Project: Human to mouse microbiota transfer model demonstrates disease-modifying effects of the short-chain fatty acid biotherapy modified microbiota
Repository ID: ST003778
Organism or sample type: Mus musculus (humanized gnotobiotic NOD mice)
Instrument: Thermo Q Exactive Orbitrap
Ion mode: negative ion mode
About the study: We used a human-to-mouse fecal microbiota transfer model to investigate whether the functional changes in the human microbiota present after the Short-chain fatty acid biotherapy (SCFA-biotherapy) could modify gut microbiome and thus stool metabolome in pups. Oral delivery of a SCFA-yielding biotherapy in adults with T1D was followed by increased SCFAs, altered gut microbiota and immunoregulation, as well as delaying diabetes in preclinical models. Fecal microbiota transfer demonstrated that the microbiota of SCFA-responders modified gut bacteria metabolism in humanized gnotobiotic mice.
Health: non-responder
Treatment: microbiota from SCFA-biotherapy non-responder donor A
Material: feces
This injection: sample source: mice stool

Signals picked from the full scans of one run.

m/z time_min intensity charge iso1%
391.211 4.55 2.8e6 - -
251.056 4.58 6.9e6 - -
264.138 4.58 3.0e6 - -
182.046 4.60 3.5e6 - -
405.264 4.63 1.9e7 1 30
229.155 4.63 7.7e6 - -
399.192 4.63 2.8e6 - -
112.985 4.64 2.9e6 - -
619.297 4.66 5.1e6 1 35
300.192 4.66 2.8e6 - -
407.280 4.67 1.8e8 1 26
409.222 4.67 1.2e7 1 30
227.129 4.67 5.9e6 - -
367.212 4.67 5.5e6 - -
383.207 4.67 5.4e6 1 31
425.217 4.67 4.8e6 1 37
225.113 4.67 3.7e6 - -
565.323 4.67 3.2e6 - -
327.181 4.67 2.9e6 - -
283.146 4.69 3.5e8 2 32
343.212 4.69 4.6e7 1 23
249.149 4.69 4.6e7 2 41
196.094 4.69 3.2e7 2 20
257.147 4.69 2.2e7 2 38
345.228 4.69 1.8e7 1 29
234.109 4.69 1.6e7 2 26
291.144 4.69 1.3e7 2 27
327.217 4.69 1.1e7 - -
423.274 4.69 1.1e7 - -
458.276 4.69 1.0e7 1 25
235.117 4.69 1.0e7 2 38
273.171 4.69 9.0e6 - -
427.234 4.69 7.4e6 1 16
359.207 4.69 7.2e6 1 24
195.086 4.69 6.9e6 - -
241.115 4.69 6.4e6 2 22
215.617 4.69 6.3e6 - -
637.309 4.69 5.4e6 1 34
411.238 4.69 5.0e6 1 34
214.610 4.69 4.9e6 - -
432.242 4.69 4.7e6 - -
402.196 4.69 4.5e6 - -
128.035 4.69 4.5e6 - -
228.634 4.69 4.3e6 - -
491.286 4.69 4.2e6 - -
423.202 4.69 4.2e6 - -
195.092 4.69 4.1e6 - -
466.291 4.69 4.0e6 1 43
186.080 4.69 3.9e6 - -
469.225 4.69 3.5e6 - -
200.594 4.69 3.5e6 - -
430.226 4.69 3.3e6 - -
347.243 4.69 3.3e6 - -
163.105 4.69 3.2e6 - -
373.168 4.69 3.1e6 - -
285.170 4.69 3.0e6 - -
162.023 4.69 2.9e6 - -
341.658 4.69 2.9e6 - -
429.249 4.69 2.7e6 - -
567.299 4.70 5.8e7 1 31
250.157 4.70 3.2e7 2 27
242.107 4.70 3.1e7 2 22
393.195 4.70 1.7e7 1 20
501.322 4.70 1.3e7 1 38
204.091 4.70 1.2e7 2 25
273.135 4.70 8.5e6 2 38
409.191 4.70 8.1e6 1 36
210.126 4.70 8.0e6 2 23
194.078 4.70 7.3e6 2 26
305.125 4.70 7.0e6 2 28
203.083 4.70 6.1e6 - -
547.276 4.70 6.0e6 - -
485.220 4.70 6.0e6 - -
391.180 4.70 5.6e6 1 34
385.223 4.70 5.6e6 1 17
300.140 4.70 5.1e6 2 39
421.259 4.70 4.7e6 1 40
341.196 4.70 4.4e6 - -
407.176 4.70 4.3e6 - -
653.338 4.70 4.0e6 - -
349.141 4.70 3.7e6 - -
260.615 4.70 3.6e6 - -
255.160 4.70 3.1e6 - -
298.133 4.70 3.1e6 - -
601.287 4.70 3.1e6 - -
400.180 4.70 3.1e6 - -
271.155 4.70 3.0e6 - -
471.241 4.70 2.9e6 - -
357.191 4.70 2.9e6 - -
301.202 4.70 2.7e6 - -
172.111 4.72 8.6e6 - -
258.155 4.72 5.2e6 2 33
243.616 4.72 3.1e6 - -
305.125 4.88 4.5e6 2 44
277.156 4.88 4.4e6 1 17
250.157 4.90 1.8e7 2 33
243.171 4.90 1.1e7 - -
248.092 4.90 1.1e7 1 20
272.093 4.90 2.8e6 - -
407.280 4.91 2.4e8 1 28
242.107 4.91 2.4e7 2 26
255.124 4.91 2.0e7 1 14
238.108 4.91 9.4e6 1 15
171.102 4.93 1.2e7 - -
239.129 4.93 6.5e6 - -
210.126 4.93 5.4e6 2 27
425.218 4.93 4.9e6 1 28
637.309 4.93 4.8e6 1 43
195.085 4.93 4.6e6 - -
517.317 4.93 4.3e6 - -
653.339 4.93 3.0e6 - -
343.212 4.94 3.8e7 1 22
423.275 4.94 1.8e7 1 27
258.155 4.94 9.5e6 2 34
273.171 4.94 7.5e6 1 17
383.208 4.94 5.4e6 - -
458.276 4.94 5.1e6 1 34
341.196 4.94 4.5e6 1 19
547.277 4.94 4.2e6 1 28
421.259 4.94 4.1e6 1 26
485.219 4.94 4.1e6 - -
389.164 4.94 3.9e6 - -
225.113 4.94 3.9e6 - -
211.134 4.94 3.6e6 - -
330.203 4.94 3.1e6 - -
503.251 4.94 3.1e6 - -
243.115 4.96 3.0e7 2 26
345.228 4.96 1.7e7 1 23
359.207 4.96 9.7e6 1 22
427.233 4.96 7.0e6 1 23
194.078 4.96 7.0e6 - -
295.130 4.96 6.9e6 - -
273.135 4.96 6.0e6 2 28
487.236 4.96 6.0e6 1 30
349.140 4.96 5.4e6 1 19
172.111 4.96 5.4e6 - -
357.191 4.96 3.6e6 1 29
271.155 4.96 3.5e6 - -
554.283 4.96 3.2e6 - -
401.218 4.96 2.8e6 - -
432.242 4.96 2.8e6 - -
315.144 4.96 2.7e6 - -
229.155 4.97 9.1e6 1 13
361.223 4.97 8.2e6 1 19
227.129 4.97 6.2e6 1 24
203.129 4.97 4.9e6 - -
300.193 4.97 3.0e6 - -
393.167 4.97 2.9e6 - -
254.103 5.03 2.8e6 - -
285.170 5.16 1.3e7 1 21
236.056 5.22 4.0e6 - -
241.087 5.29 6.3e6 - -
287.186 5.32 9.2e6 - -
251.056 5.94 1.0e7 1 13
182.046 5.94 8.7e6 1 9
129.056 5.96 2.9e6 1 7
112.985 6.00 9.5e6 - -
257.082 6.00 5.9e6 1 19
255.066 6.03 3.2e6 - -
269.046 6.06 3.0e6 1 18
179.035 6.08 2.9e6 - -
323.077 6.09 4.0e6 1 19
253.050 6.11 8.3e6 - -
269.066 6.12 3.5e7 1 14
264.087 6.25 6.4e6 - -
293.175 7.44 2.9e6 - -
323.124 7.49 6.5e6 - -
257.081 7.50 6.3e6 1 18
316.135 7.52 2.8e6 - -
305.124 7.53 2.3e7 2 31
114.936 7.53 4.5e6 - -
131.071 7.53 3.6e6 - -
256.065 7.53 3.0e6 - -
179.035 7.56 9.2e6 1 9
451.328 7.58 8.3e6 1 30
237.124 7.58 3.7e6 - -
225.160 7.59 8.0e6 - -
513.329 7.59 7.0e6 1 42
487.341 7.59 5.5e6 1 34
121.029 7.61 3.4e7 1 8
117.056 7.61 2.8e7 - -
285.170 7.61 2.6e7 - -
393.082 7.61 1.4e7 1 16
196.094 7.61 8.3e6 - -
194.078 7.61 6.4e6 - -
282.061 7.61 6.3e6 - -
318.066 7.61 3.9e6 - -
677.495 7.61 3.1e6 1 44
170.082 7.61 2.8e6 - -
266.067 7.61 2.7e6 - -
232.028 7.62 1.5e8 1 8
315.123 7.62 4.2e7 - -
287.186 7.62 4.1e7 1 16
87.045 7.62 3.3e7 - -
227.129 7.62 2.7e7 1 12
253.050 7.62 2.3e7 - -
288.088 7.62 1.4e7 1 23
172.061 7.62 1.0e7 - -
273.061 7.62 9.7e6 - -
253.071 7.62 8.1e6 - -
